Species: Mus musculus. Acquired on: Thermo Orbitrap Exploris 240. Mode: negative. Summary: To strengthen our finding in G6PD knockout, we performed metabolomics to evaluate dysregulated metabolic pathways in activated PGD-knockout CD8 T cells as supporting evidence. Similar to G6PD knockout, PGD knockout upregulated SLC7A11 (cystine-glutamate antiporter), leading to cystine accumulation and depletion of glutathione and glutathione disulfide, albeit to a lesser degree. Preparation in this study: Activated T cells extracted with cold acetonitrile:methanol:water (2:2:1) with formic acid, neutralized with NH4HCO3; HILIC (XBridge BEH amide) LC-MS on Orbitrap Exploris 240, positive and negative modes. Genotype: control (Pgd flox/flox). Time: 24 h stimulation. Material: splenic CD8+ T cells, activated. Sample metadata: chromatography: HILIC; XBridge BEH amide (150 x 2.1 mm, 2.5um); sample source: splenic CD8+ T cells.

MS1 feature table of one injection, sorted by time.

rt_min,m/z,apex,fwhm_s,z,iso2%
1.13,155.002,3.1e5,15,-,-
1.15,196.994,4.1e5,13,-,-
1.20,89.024,4.7e5,7,-,-
1.32,119.017,6.2e5,9,-,-
1.35,114.936,6.0e5,28,-,-
1.35,112.986,3.4e5,12,-,-
1.35,171.139,2.1e5,12,-,-
1.37,114.936,5.8e5,6,-,-
1.37,155.002,2.9e5,9,-,-
1.37,121.030,2.7e5,12,-,-
1.43,119.017,6.3e5,8,-,-
1.45,116.929,7.2e5,11,-,-
1.50,196.994,3.8e5,9,-,-
1.53,89.025,4.1e5,17,-,-
1.55,112.986,3.3e5,8,-,-
1.61,196.903,7.0e4,47,-,-
1.66,196.994,3.7e5,8,-,-
1.79,196.994,3.6e5,26,-,-
1.79,236.953,2.1e5,36,-,-
1.79,258.122,1.5e5,9,2,-
1.79,286.135,1.1e5,10,2,-
1.79,170.833,9.0e4,47,-,-
1.79,279.127,6.9e4,9,2,-
1.79,168.836,5.9e4,44,-,-
1.79,172.830,4.0e4,37,-,-
1.81,280.135,7.2e5,9,2,-
1.81,547.262,4.0e5,6,1,-
1.81,123.902,3.3e5,32,-,-
1.81,569.244,1.9e5,6,1,-
1.81,605.315,1.2e5,5,-,-
1.81,222.093,8.3e4,8,2,-
1.81,236.109,7.4e4,9,2,-
1.81,288.141,7.2e4,9,2,-
1.81,592.320,4.9e4,5,-,-
1.81,360.108,4.5e4,5,-,-
1.83,489.277,6.8e5,9,1,4
1.83,114.936,5.1e5,13,-,-
1.83,266.120,4.7e5,8,2,-
1.83,281.561,1.9e5,8,-,-
1.83,258.104,1.4e5,7,2,-
1.83,433.140,1.2e5,9,1,-
1.83,221.085,7.1e4,6,-,-
1.83,281.133,6.8e4,7,-,-
1.83,274.631,4.7e4,8,-,-
1.83,420.090,3.5e4,9,-,-
1.83,267.118,3.4e4,7,-,-
1.85,260.110,9.7e4,8,2,-
1.85,340.966,5.4e4,10,-,-
1.85,83.025,5.2e4,14,-,-
1.87,534.303,3.3e5,8,1,-
1.87,506.271,7.1e4,8,1,-
1.87,207.070,4.3e4,8,-,-
1.87,230.091,3.7e4,11,-,-
1.89,473.282,6.8e5,8,1,5
1.89,465.304,4.2e5,8,1,-
1.89,155.002,3.4e5,32,-,-
1.89,421.226,2.9e5,9,1,-
1.89,293.180,2.7e5,9,1,-
1.89,294.983,2.3e5,9,-,-
1.89,280.117,9.5e4,10,2,-
1.89,344.978,7.1e4,10,-,-
1.89,169.834,5.6e4,36,-,-
1.89,216.075,5.6e4,5,-,-
1.89,229.083,5.2e4,8,-,-
1.89,362.968,4.8e4,8,-,-
1.89,245.096,3.8e4,7,-,-
1.89,290.997,3.5e4,10,-,-
1.90,456.274,2.2e5,8,1,-
1.90,215.038,1.8e5,9,1,-
1.90,98.949,1.2e5,11,-,-
1.90,309.175,1.2e5,10,1,19
1.90,200.986,1.0e5,10,-,-
1.90,312.973,9.8e4,9,-,-
1.90,248.990,9.4e4,10,-,-
1.90,283.075,8.2e4,6,-,-
1.90,199.007,7.1e4,11,-,-
1.90,569.265,6.5e4,8,1,-
1.90,659.249,6.3e4,8,1,-
1.90,334.978,6.2e4,9,-,-
1.90,268.983,6.0e4,9,-,-
1.90,218.986,5.9e4,9,-,-
1.90,167.837,5.4e4,22,-,-
1.90,337.206,4.3e4,9,-,-
1.90,337.054,4.3e4,9,-,-
1.90,493.320,4.1e4,9,-,-
1.90,321.211,4.1e4,11,-,-
1.90,500.300,3.7e4,9,-,-
1.90,498.285,3.5e4,6,-,-
1.90,349.110,3.4e4,10,-,-
1.92,201.023,5.3e5,6,1,4
1.92,112.986,5.0e5,15,-,-
1.92,465.289,3.5e5,8,1,-
1.92,116.934,2.2e5,41,-,-
1.92,250.145,1.7e5,9,1,-
1.92,351.126,1.3e5,9,1,-
1.92,262.976,6.8e4,9,-,-
1.92,353.199,6.1e4,11,-,-
1.92,217.018,5.3e4,18,-,-
1.92,585.196,5.1e4,5,-,-
1.92,495.336,3.5e4,8,-,-
1.92,499.150,3.4e4,10,-,-
1.94,557.201,5.9e5,5,1,5
1.94,353.048,3.1e5,15,1,4
1.94,281.125,2.9e5,12,2,-
1.94,278.097,1.7e5,5,2,-
1.94,467.304,1.5e5,8,1,-
1.94,249.150,1.4e5,8,1,15
1.94,229.054,1.4e5,8,-,-
1.94,179.919,9.8e4,22,-,-
1.94,307.146,9.7e4,9,1,-
1.94,290.083,8.7e4,5,-,-
1.94,168.989,6.3e4,9,-,-
1.94,267.813,5.9e4,23,-,-
1.94,215.067,5.7e4,7,-,-
1.94,212.979,5.6e4,8,-,-
1.94,437.257,5.2e4,8,-,-
1.94,323.169,4.7e4,7,-,-
1.94,181.917,4.6e4,21,-,-
1.94,337.185,4.0e4,8,-,-
1.94,485.135,3.8e4,9,-,-
1.94,291.091,3.5e4,4,-,-
1.94,135.929,3.5e4,17,-,-
1.96,146.909,6.7e5,8,-,-
1.96,315.137,5.7e5,8,1,-
1.96,203.002,3.2e5,15,1,-
1.96,434.308,2.9e5,7,1,-
1.96,226.018,1.8e5,13,1,-
1.96,485.305,1.4e5,6,-,-
1.96,135.945,1.2e5,7,-,-
1.96,277.145,1.0e5,8,1,-
1.96,105.920,7.7e4,10,-,-
1.96,282.058,5.7e4,15,-,-
1.96,162.982,5.7e4,9,-,-
1.96,266.101,5.0e4,4,-,-
1.96,137.941,4.4e4,6,-,-
1.97,178.881,5.7e5,8,-,-
1.97,283.111,3.1e5,7,1,-
1.97,148.907,2.8e5,22,-,-
1.97,270.026,1.1e5,8,-,-
1.97,181.054,7.5e4,8,-,-
1.97,309.153,4.5e4,8,-,-
1.97,187.002,3.7e4,11,-,-
1.97,397.205,3.6e4,6,-,-
1.97,118.993,3.6e4,8,-,-
1.97,406.277,3.5e4,6,-,-
1.99,180.879,2.3e5,15,-,-
1.99,230.013,7.5e4,13,-,-
1.99,162.903,7.2e4,17,-,-
1.99,399.220,7.0e4,7,1,-
1.99,267.109,6.5e4,6,-,-
1.99,269.812,5.2e4,22,-,-
2.01,297.244,2.9e5,6,1,-
2.01,277.018,2.9e5,9,1,-
2.01,212.002,1.9e5,10,1,-
2.01,209.082,8.1e4,7,-,-
2.01,211.134,5.4e4,11,-,-
2.01,179.071,4.9e4,9,-,-
2.04,242.013,2.8e5,13,1,-
2.04,269.213,2.4e5,6,1,-
2.04,223.134,1.4e5,8,1,-
2.04,287.106,6.2e4,6,-,-
2.06,253.145,2.8e5,9,1,-
2.06,239.998,2.0e5,9,-,-
2.06,118.904,6.3e4,5,-,-
2.08,129.056,5.1e5,9,1,-
2.08,282.021,1.5e5,7,-,-
2.08,188.906,9.1e4,15,-,-
2.08,156.067,7.0e4,8,-,-
2.08,116.907,6.1e4,5,-,-
2.08,348.257,5.8e4,4,-,-
2.08,211.053,5.6e4,7,-,-
2.08,388.252,4.5e4,5,-,-
2.10,239.130,5.0e5,5,1,-
2.10,239.149,3.0e5,5,2,-
2.10,147.012,9.8e4,12,-,-
2.10,320.227,9.3e4,4,-,-
2.10,393.040,9.1e4,5,-,-
2.10,240.139,7.2e4,7,-,-
2.10,413.200,7.2e4,8,-,-
2.10,195.139,6.0e4,7,-,-
2.10,279.615,5.2e4,5,-,-
2.10,479.305,4.6e4,5,-,-
2.10,247.028,4.1e4,9,-,-
2.10,333.056,3.6e4,5,-,-
2.13,280.622,3.7e5,6,-,-
2.13,409.404,5.0e4,5,-,-
2.13,232.141,4.9e4,6,-,-
2.13,203.120,3.6e4,6,-,-
2.15,299.260,5.4e5,7,1,-
2.15,225.133,4.5e5,5,2,-
2.15,248.080,3.4e5,5,2,-
2.15,451.273,8.5e4,5,-,-
2.15,381.373,8.3e4,7,-,-
2.15,395.389,4.7e4,5,-,-
2.15,423.420,4.1e4,7,-,-
2.17,116.929,7.0e5,16,-,-
2.17,483.169,4.1e5,5,1,-
2.17,407.633,2.3e5,8,2,-
2.17,285.244,1.3e5,5,-,-
2.17,367.357,1.2e5,8,1,-
